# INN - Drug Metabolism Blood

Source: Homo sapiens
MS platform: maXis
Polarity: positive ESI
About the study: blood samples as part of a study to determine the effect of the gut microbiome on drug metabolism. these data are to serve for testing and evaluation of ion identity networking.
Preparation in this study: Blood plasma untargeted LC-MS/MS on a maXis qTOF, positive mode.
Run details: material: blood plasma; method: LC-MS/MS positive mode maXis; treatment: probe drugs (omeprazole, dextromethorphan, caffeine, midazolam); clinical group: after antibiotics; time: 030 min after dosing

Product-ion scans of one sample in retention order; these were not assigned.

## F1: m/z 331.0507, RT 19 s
S >20% | 331.0497 / 305.0676 / 287.0589
M 5-20% | 183.0430 / 243.0639 / 227.0333 / 261.0777 / 306.0667
W <5% | 181.0700 / 269.0476 / 279.0867 / 181.0228 / 206.0365 / 225.0574 / 163.0510 / 232.0286 / 236.2598 / 125.1075 / 199.0792 / 201.0572 / 251.0391 / 195.0598

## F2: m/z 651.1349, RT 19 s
S >20% | 315.0795 / 359.0423 / 651.1360
M 5-20% | 316.0818 / 269.0480 / 360.0392 / 337.0620
W <5% | 357.0273 / 182.0432 / 402.9986 / 439.0025 / 270.0530

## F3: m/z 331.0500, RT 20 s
S >20% | 331.0536
M 5-20% | 243.0606 / 287.0562 / 305.0582 / 225.0549
W <5% | 212.2514 / 215.0196 / 199.1115 / 150.0610 / 314.0853 / 181.0641 / 306.0768 / 269.0408 / 123.0907 / 162.0470 / 150.0161 / 150.9762 / 297.0072 / 80.9492 / 152.0698 / 149.0490 / 252.9926

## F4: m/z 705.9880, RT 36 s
S >20% | 644.0168
M 5-20% | 645.0048 / 646.0209
W <5% | 564.0032 / 210.0524 / 203.0504 / 662.0183 / 544.9435 / 632.9009 / 644.8911 / 507.0059 / 684.9202 / 414.9674 / 586.8500 / 643.8533 / 652.9431 / 478.9756 / 315.0817 / 591.9747 / 381.0156

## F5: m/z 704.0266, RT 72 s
S >20% | 644.0088
M 5-20% | 645.0129 / 643.9399
W <5% | 84.0772 / 411.9093 / 607.4503 / 646.0015 / 622.0289 / 86.0961 / 575.0176 / 645.9634 / 612.9360 / 645.0934 / 568.8730

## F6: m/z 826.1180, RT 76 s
S >20% | 622.0294 / 623.0348 / 205.0981
M 5-20% | 206.0981 / 188.0700 / 205.0721 / 668.1613 / 248.9182 / 458.0062 / 558.0203 / 596.9763 / 226.9443 / 203.0565 / 729.9115 / 612.9169
W <5% | 300.0761 / 457.0923 / 624.0210 / 619.3110 / 627.7012 / 644.0158 / 459.4889

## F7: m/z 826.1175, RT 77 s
S >20% | 622.0273 / 205.0964
M 5-20% | 188.0721 / 644.0095 / 623.0103 / 540.0041
W <5% | 623.0552 / 209.0782 / 704.9841 / 130.0623 / 416.9663 / 189.0777 / 529.0191 / 584.8540 / 228.9118 / 558.0062 / 624.0374 / 249.0367 / 375.0053 / 672.0338 / 475.9893 / 654.5159

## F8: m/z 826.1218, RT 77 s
S >20% | 622.0303 / 205.0988
M 5-20% | 188.0697 / 623.0327
W <5% | 146.0609 / 206.0973 / 203.0488 / 644.0117 / 160.0940 / 249.0658 / 535.9247 / 627.8177 / 207.0735 / 643.9659 / 477.9881 / 538.0266 / 285.9522 / 558.9984 / 729.9230 / 647.9714 / 777.8684 / 621.9146

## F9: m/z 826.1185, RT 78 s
S >20% | 622.0320 / 188.0707 / 205.0955
M 5-20% | 623.0355 / 206.1016 / 644.0264
W <5% | 621.9144 / 624.0262 / 621.9518 / 723.7849 / 622.9753 / 625.0170 / 790.0446 / 248.9157 / 312.9284 / 572.8811 / 268.9631 / 289.9387 / 737.4208

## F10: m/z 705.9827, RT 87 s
S >20% | 644.0109
M 5-20% | 645.0190 / 705.9832 / 428.7725 / 685.9676
W <5% | 261.0013 / 591.0281 / 432.9647 / 601.9919 / 642.9700 / 430.1387 / 618.9875 / 314.9389 / 466.0432 / 662.0083 / 462.8214 / 336.9473 / 668.6997 / 643.3511 / 643.7393

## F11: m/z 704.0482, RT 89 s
S >20% | 644.0123 / 645.0147
M 5-20% | 646.0092 / 540.0017 / 602.0306 / 295.1681
W <5% | 395.0819 / 643.9489 / 590.8223 / 80.9477 / 278.8843 / 701.0436 / 466.8468 / 663.7573 / 468.9717 / 367.9567 / 480.8482

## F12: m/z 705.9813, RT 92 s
S >20% | 644.0138 / 645.0150
M 5-20% | 705.9765 / 646.0145 / 524.7938
W <5% | 604.8055 / 660.0082 / 448.7544 / 575.7251 / 648.2181 / 703.9714 / 644.1461 / 643.8667 / 637.0607 / 566.8760

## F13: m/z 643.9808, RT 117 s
S >20% | 602.0264 / 641.0178 / 556.7664 / 442.8634 / 352.8629 / 554.8015 / 609.9055
M 5-20% | 294.9441 / 544.8987 / 555.9318

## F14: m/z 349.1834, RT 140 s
S >20% | 349.1843
M 5-20% | 262.9930 / 163.0085 / 226.9723
W <5% | 232.9863 / 280.9949 / 319.9950 / 308.0236 / 196.9514 / 181.0159 / 146.0194 / 304.0193 / 286.0006 / 214.9650 / 246.8368

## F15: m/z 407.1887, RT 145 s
S >20% | 407.1875
M 5-20% | 380.9424 / 150.0276 / 232.9870 / 194.0733 / 405.2513 / 264.0520 / 233.0731 / 349.1861 / 80.9476
W <5% | 360.2476

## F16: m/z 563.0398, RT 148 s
S >20% | 293.0123 / 295.0035
M 5-20% | 294.0129 / 384.9686 / 503.1396 / 561.2289 / 558.9025 / 461.9870 / 327.0013 / 294.0395 / 288.9277 / 314.9709
W <5% | 500.9639 / 292.9473 / 327.9073 / 536.9872 / 386.1883

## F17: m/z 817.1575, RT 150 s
S >20% | 196.1305 / 644.0184
M 5-20% | 196.9696 / 644.9932 / 423.2452 / 542.0981 / 196.0989 / 343.9533 / 642.8190 / 543.2570 / 568.9536 / 716.3049 / 719.2286 / 428.8989 / 731.0662 / 185.0732 / 736.9401 / 812.8705 / 446.8526 / 449.0009 / 781.4639 / 315.9385

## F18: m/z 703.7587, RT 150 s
S >20% | 644.0093 / 645.0145
M 5-20% | 201.1218 / 155.0814 / 274.0953 / 204.0849 / 607.6668 / 196.0605 / 292.1049 / 627.0073 / 126.0531 / 317.2186 / 121.0317 / 144.0633 / 173.1252 / 138.0539 / 542.2908 / 521.2648 / 509.6111 / 183.1047 / 197.0406 / 428.2502

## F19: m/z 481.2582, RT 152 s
S >20% | 481.2628
M 5-20% | 376.0430 / 406.9339 / 390.0802 / 395.2115 / 437.1103 / 465.1327 / 278.9160 / 418.4717 / 337.2144 / 434.9328 / 240.9114 / 300.9084 / 231.0659 / 370.8152 / 410.2007
W <5% | 443.1487

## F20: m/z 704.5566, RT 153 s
S >20% | 644.0112
M 5-20% | 645.0102 / 274.0921 / 275.0896 / 232.0860 / 342.9944 / 428.2400 / 144.0667 / 531.0870 / 567.8128 / 644.7132 / 135.0388 / 637.6774 / 537.2729 / 542.2175 / 127.0857
W <5% | 674.3698 / 498.8438 / 609.6599 / 480.9165 / 483.2676 / 300.1807

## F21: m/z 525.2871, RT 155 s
S >20% | 525.2900
M 5-20% | 390.1377 / 418.9724 / 451.9413 / 359.9299 / 357.1794 / 349.0279 / 318.9996 / 514.9790 / 522.1904
W <5% | 523.4890 / 432.3066 / 510.1322

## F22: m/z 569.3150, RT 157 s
S >20% | 569.3190
M 5-20% | 510.2683 / 341.1087 / 455.7506 / 401.1618 / 341.9826 / 489.2228 / 433.2151 / 500.8821 / 433.1521 / 452.0968 / 331.0149 / 397.2411 / 375.1355 / 184.9188 / 319.0005 / 366.7555 / 530.2143 / 409.9599
W <5% | 332.9347 / 451.9392 / 384.9353

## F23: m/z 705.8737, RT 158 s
S >20% | 644.0112 / 645.0103
M 5-20% | 80.9478 / 703.9001 / 257.0891 / 685.6718 / 520.2944 / 329.9295 / 173.1242 / 648.2333 / 508.8430 / 450.8878 / 677.6835 / 443.2411 / 491.2743 / 270.8941 / 479.0470 / 591.9776 / 695.3404 / 207.0999 / 646.0244
W <5% | 456.9038

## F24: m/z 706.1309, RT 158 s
S >20% | 644.0114
M 5-20% | 645.0115 / 491.2711 / 703.9070 / 173.1264 / 519.7863 / 686.1413
W <5% | 640.1439 / 197.1244 / 597.9768 / 464.2714 / 568.3275 / 236.0982 / 428.2550 / 685.8987 / 201.1203 / 208.9678 / 228.1481 / 455.7562 / 568.6581 / 420.7448 / 659.3538

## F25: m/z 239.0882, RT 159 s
S >20% | 239.0877
M 5-20% | 185.0234 / 197.0860

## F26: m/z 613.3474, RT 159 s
S >20% | 613.3417
M 5-20% | 292.6804 / 338.8006 / 436.9792 / 536.8426 / 113.0551 / 531.1620 / 440.1331 / 304.9377 / 525.1010 / 296.9615 / 323.9115 / 408.8465 / 192.9339 / 301.1203 / 477.3399 / 535.2688 / 270.9788 / 427.4781
W <5% | 241.7676 / 587.1738 / 595.1102

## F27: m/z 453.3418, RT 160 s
S >20% | 435.3348 / 210.1526 / 226.1865 / 436.3255 / 292.2368 / 417.3245 / 308.2353 / 389.0869 / 228.1619 / 209.1585 / 315.0070
M 5-20% | 225.0417 / 335.2426 / 411.1097 / 312.6709 / 211.1589 / 354.8598 / 435.2948 / 182.1522 / 346.1998 / 291.0228 / 326.2765

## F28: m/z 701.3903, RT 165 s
S >20% | 644.0095 / 701.3909
M 5-20% | 645.0153 / 331.9052 / 646.0269 / 609.7949 / 542.3878 / 161.0191 / 398.1933 / 679.1204
W <5% | 421.0081 / 522.8594 / 486.8456 / 554.2925 / 317.1184 / 353.8804 / 476.7715 / 532.8625 / 435.1103 / 588.9698 / 575.1124 / 660.8222

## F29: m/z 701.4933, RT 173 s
S >20% | 644.0121 / 701.4968
M 5-20% | 645.0125
W <5% | 181.0320 / 516.5507 / 440.8559 / 548.7806 / 639.0096 / 657.0076 / 80.9460 / 465.0959 / 595.0021 / 645.9156 / 350.2221 / 403.0061 / 654.7681 / 217.0246 / 132.9712 / 483.0688 / 520.6905 / 285.0614 / 521.8613

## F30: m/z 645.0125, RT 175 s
S >20% | 560.9542 / 310.1649 / 242.8766 / 546.0529 / 431.0660 / 467.8896 / 305.1018 / 574.1367 / 355.2584 / 175.0267 / 186.9381 / 520.6282 / 295.1787 / 389.0031 / 611.8826 / 625.0380 / 461.9164 / 464.8629 / 588.2311 / 594.2973 / 542.8412 / 217.0840

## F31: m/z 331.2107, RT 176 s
S >20% | 331.2091
M 5-20% | 283.1081 / 329.1896 / 241.0953 / 239.1017 / 295.2097 / 120.9991 / 213.1006 / 249.0005 / 323.1152 / 255.1215 / 313.2048 / 175.0874 / 179.0567 / 252.1948 / 212.0923 / 130.0608 / 267.1255

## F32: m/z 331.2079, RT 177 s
S >20% | 331.2129 / 301.1179
M 5-20% | 283.1102 / 224.0643 / 318.9448 / 284.1123 / 299.1512 / 301.1531 / 147.1196 / 226.0016 / 172.9781 / 177.9113 / 271.2000 / 191.0952 / 205.1240 / 212.0901 / 247.8867 / 329.1941 / 205.1566 / 213.0266 / 157.0214 / 289.0414

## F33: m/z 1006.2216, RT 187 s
S >20% | 644.0122
M 5-20% | 645.0190 / 1002.7205 / 599.3404 / 368.1310 / 884.6119 / 503.9937 / 540.1457 / 546.9467
W <5% | 681.0135 / 231.1094 / 336.9772 / 582.8612 / 880.1240 / 424.2232 / 648.7817 / 796.3101 / 829.8970 / 430.8639 / 644.1401 / 507.0305 / 256.1296

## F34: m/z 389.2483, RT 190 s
S >20% | 389.2503
M 5-20% | 260.1260 / 384.8149 / 387.3284 / 297.1269 / 299.1227
W <5% | 288.9427 / 378.7924 / 372.1737 / 370.9107

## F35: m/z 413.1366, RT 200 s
S >20% | 142.9387 / 413.1325
M 5-20% | 144.9367 / 347.0250 / 231.1738 / 215.1446 / 379.1770 / 272.8746 / 336.9454 / 271.1984 / 197.1333 / 279.1003 / 133.1018 / 175.1421 / 304.8265 / 332.8459 / 295.0263 / 352.9505 / 317.0896

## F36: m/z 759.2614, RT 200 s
S >20% | 86.0954 / 129.1033 / 120.0792 / 110.0714 / 185.1654 / 756.9963 / 209.1011 / 350.2170 / 298.1396 / 750.3701 / 212.1026 / 757.4597 / 757.6077 / 654.3632 / 756.6729 / 136.0750 / 251.1499 / 213.1602 / 328.1414 / 553.3089 / 231.1145 / 724.4073

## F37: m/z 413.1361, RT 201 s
S >20% | 142.9389 / 413.1336
M 5-20% | 353.1660 / 411.3206 / 333.0391 / 144.9366 / 142.9013 / 225.1650 / 251.9216 / 349.0017 / 388.9118 / 229.1548 / 321.2554 / 366.0307
W <5% | 344.1595 / 244.9033 / 332.9806 / 369.0336 / 295.1858 / 254.2068 / 411.2654

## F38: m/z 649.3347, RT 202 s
S >20% | 219.1334 / 173.1276
M 5-20% | 504.5155 / 502.5749 / 605.3494 / 220.1398 / 156.0974 / 475.1387 / 297.1589 / 343.1984 / 209.1077 / 369.2044 / 227.0680 / 331.1273 / 540.9927 / 505.8542 / 133.0914 / 459.7638 / 477.7523 / 285.1421 / 363.1441 / 380.9275

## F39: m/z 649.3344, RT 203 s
S >20% | 219.1342
M 5-20% | 605.3395 / 110.0712 / 198.8945 / 173.1313 / 608.2546 / 156.1088 / 607.3370 / 611.2175 / 502.6657 / 220.1396 / 230.1454 / 560.6784 / 645.8552 / 414.8005 / 218.9351 / 247.1096 / 251.1289 / 209.0813 / 638.3444 / 363.1230 / 475.3346

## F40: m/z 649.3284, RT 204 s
S >20% | 219.1331 / 472.2974
M 5-20% | 156.1020 / 475.3413 / 605.3448 / 397.2682 / 454.2917 / 606.3360 / 439.1826 / 627.3600 / 269.1330 / 515.3176 / 473.3095 / 220.1381 / 299.0500 / 219.0600 / 292.2444 / 310.1025 / 393.3168 / 410.2643 / 432.8659 / 594.0146

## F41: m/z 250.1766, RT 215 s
S >20% | 250.1784
M 5-20% | 192.9218 / 77.0063 / 197.0477

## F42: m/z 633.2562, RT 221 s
S >20% | 633.2528 / 299.1378
M 5-20% | 429.1711 / 427.1523 / 300.1484 / 515.2269 / 301.1133
W <5% | 399.1449 / 225.1036 / 257.1353 / 301.1517 / 411.1534 / 317.1223 / 284.1283 / 245.1150 / 455.2136 / 513.2090 / 187.0864 / 225.1695 / 631.3427 / 207.1718 / 572.0186

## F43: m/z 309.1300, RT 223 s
S >20% | 309.1291
M 5-20% | 280.9969 / 207.0954 / 232.1356 / 80.9443 / 229.1891 / 285.0768 / 208.8630 / 250.9390
W <5% | 181.0922 / 307.1938

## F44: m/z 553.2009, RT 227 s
S >20% | 553.2025 / 377.1671
M 5-20% | 378.1770 / 420.0366 / 383.2136 / 400.1811 / 489.1852 / 488.2149 / 513.1338 / 523.1580 / 337.0992 / 527.8204 / 432.9414 / 358.2775 / 398.8248 / 331.1599 / 373.0175 / 379.2591 / 461.8993 / 477.0266 / 375.2834 / 459.1577

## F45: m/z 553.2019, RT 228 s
S >20% | 553.2006 / 377.1700
M 5-20% | 487.1880 / 381.2584 / 469.2828 / 377.1208 / 379.3083 / 316.8947 / 331.1586 / 535.1958 / 488.2870 / 361.1547 / 490.8842 / 471.2168 / 508.6046 / 335.7909 / 364.1532 / 366.2579 / 434.9614 / 262.8866 / 467.6709 / 299.2770

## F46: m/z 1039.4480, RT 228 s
S >20% | 531.2208 / 532.2299
M 5-20% | 1014.4872 / 533.2295 / 913.2196 / 355.1862 / 373.2031 / 1024.5209 / 371.2016 / 618.2478 / 120.0791
W <5% | 885.6271 / 927.8853 / 668.0273 / 984.3806 / 309.1740 / 453.7253 / 620.3243 / 223.1523 / 449.2803 / 837.0134 / 880.5230

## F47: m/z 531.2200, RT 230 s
S >20% | 355.1823 / 309.1786 / 485.2141 / 409.0432 / 287.9351 / 334.2749 / 528.2722 / 449.1476 / 431.0342 / 491.2320 / 382.8746 / 524.8875 / 415.8992 / 377.1971 / 506.2786

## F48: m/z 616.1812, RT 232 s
S >20% | 616.1783 / 540.0067 / 393.9671 / 455.9919
M 5-20% | 558.1709 / 333.9409 / 395.9612 / 267.9393 / 384.4462 / 477.9881 / 238.9786 / 557.1589 / 245.9423 / 439.3105 / 614.1724 / 290.0021 / 413.9761 / 289.9436 / 228.9729 / 270.0038 / 284.8111 / 354.9317

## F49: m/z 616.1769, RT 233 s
S >20% | 616.1793
M 5-20% | 557.1598 / 498.1430 / 558.1686 / 614.1788
W <5% | 245.9373 / 499.1548 / 477.9820 / 539.9979 / 415.9738 / 352.9366 / 287.9491 / 561.1575 / 270.9274 / 80.9504 / 614.2585 / 227.9338 / 264.9690 / 287.8541 / 500.1477 / 447.2004 / 528.1259

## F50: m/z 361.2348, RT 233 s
S >20% | 361.2366
M 5-20% | 328.6946 / 359.2251 / 115.9587 / 269.0493 / 359.1418 / 342.2514 / 275.9793 / 342.1907 / 357.0422 / 275.2006
W <5% | 295.0801

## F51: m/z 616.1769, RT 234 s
S >20% | 616.1771
M 5-20% | 557.1635 / 614.1826 / 558.1680 / 498.1480
W <5% | 393.9748 / 265.9464 / 500.1612 / 540.0050 / 559.1594 / 351.9488 / 499.1541 / 496.1554 / 555.1640 / 290.9183 / 416.9530 / 462.1993 / 333.2155 / 186.9601 / 268.9279 / 543.1446 / 530.7238

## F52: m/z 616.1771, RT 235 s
S >20% | 616.1765
M 5-20% | 557.1618 / 614.1789 / 558.1674 / 498.1481
W <5% | 499.1490 / 555.1601 / 559.1671 / 500.1458 / 415.9688 / 333.2043 / 250.9417 / 483.1260 / 393.9833 / 543.1556

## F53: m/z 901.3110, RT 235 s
S >20% | 616.1786 / 617.1795
M 5-20% | 618.1830 / 614.1829 / 901.3066 / 615.1791
W <5% | 878.4628 / 892.6146 / 294.9464 / 720.4370 / 827.4515 / 860.7783 / 202.1193 / 477.2516 / 509.5476 / 616.0758 / 340.1631 / 634.1683 / 350.7382 / 557.1568 / 553.0844 / 782.1446

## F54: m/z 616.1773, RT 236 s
S >20% | 616.1776
M 5-20% | 557.1642 / 498.1485 / 558.1652
W <5% | 614.1815 / 499.1511 / 559.1678 / 269.9336 / 544.1531 / 500.1506 / 393.9711

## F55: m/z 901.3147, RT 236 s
S >20% | 616.1822 / 617.1747
M 5-20% | 618.1790 / 756.0223 / 476.2985 / 557.1686 / 619.1689 / 733.2004 / 901.3248 / 468.2732 / 442.1842 / 590.2537 / 444.2387 / 778.0361 / 473.2917 / 614.9964 / 457.2333 / 279.1102 / 418.8304 / 554.0258 / 715.2280 / 176.1200

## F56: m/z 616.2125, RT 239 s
S >20% | 557.1606 / 614.1801 / 558.1733 / 498.1407
M 5-20% | 572.1521 / 499.1505 / 556.1598 / 559.1602 / 540.0051 / 393.9675 / 523.0862 / 577.5991 / 316.8332 / 332.9409 / 512.9388 / 599.1575 / 227.9317 / 555.1505 / 95.0841 / 558.9155 / 182.9678 / 147.0296

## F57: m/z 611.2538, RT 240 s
S >20% | 498.1446 / 557.1700 / 572.1574 / 542.1379 / 584.1995 / 419.0200
M 5-20% | 287.1594 / 358.9250 / 155.0167 / 480.6561 / 555.1327 / 436.8909 / 420.2924 / 437.1896 / 556.7407 / 156.0797 / 311.2596 / 550.2675 / 552.3168 / 570.2780 / 608.3747 / 399.1506

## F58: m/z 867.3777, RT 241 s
S >20% | 453.1681 / 454.1768
M 5-20% | 863.6737 / 437.1911 / 438.1959 / 813.2397 / 486.2809 / 855.4073 / 497.0474 / 353.1868 / 652.3164 / 865.0987 / 166.0630 / 200.9118 / 414.2599 / 720.9328 / 424.2533 / 777.8743 / 327.2499 / 472.8767 / 616.8851 / 541.2110

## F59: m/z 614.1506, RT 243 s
S >20% | 557.1620 / 572.1412 / 498.1490 / 586.1664
M 5-20% | 558.1614 / 499.1801 / 510.1332 / 232.9411 / 252.8930 / 435.3038 / 497.1216 / 322.1389 / 517.2180 / 526.8734 / 539.0847 / 571.0662 / 197.1280 / 385.0564 / 554.1478 / 519.0238 / 554.6234 / 344.1680

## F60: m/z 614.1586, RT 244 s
S >20% | 557.1626 / 572.1585 / 558.1583 / 556.1688 / 499.1541 / 316.8729 / 528.1645 / 601.1595 / 363.0742 / 586.1859 / 423.3576 / 573.1489 / 326.1991 / 496.0015
M 5-20% | 485.1358 / 543.1428 / 408.1082 / 529.1586 / 490.9933 / 255.2123 / 513.2106 / 261.1432

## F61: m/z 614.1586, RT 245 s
S >20% | 614.1655 / 557.1627 / 572.1472 / 499.1508 / 485.1400 / 558.1733 / 330.2612 / 498.1481 / 484.7154 / 497.1429 / 507.4931 / 526.1511
M 5-20% | 340.2844 / 574.8589 / 552.0319 / 554.9535 / 480.1213 / 527.1511 / 288.9216 / 448.7132 / 470.1093 / 496.2338

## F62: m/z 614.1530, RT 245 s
S >20% | 557.1712 / 498.1499 / 572.1696 / 499.1477 / 612.1740 / 558.1516 / 333.2051 / 367.7953 / 458.2155 / 280.8197 / 290.9236 / 498.1886 / 559.1538 / 331.0900 / 569.1765 / 164.9170 / 285.9262 / 469.1013 / 526.1412 / 595.0762 / 513.4032 / 385.3032

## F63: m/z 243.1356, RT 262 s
S >20% | 243.1362
M 5-20% | 136.9584 / 177.9793
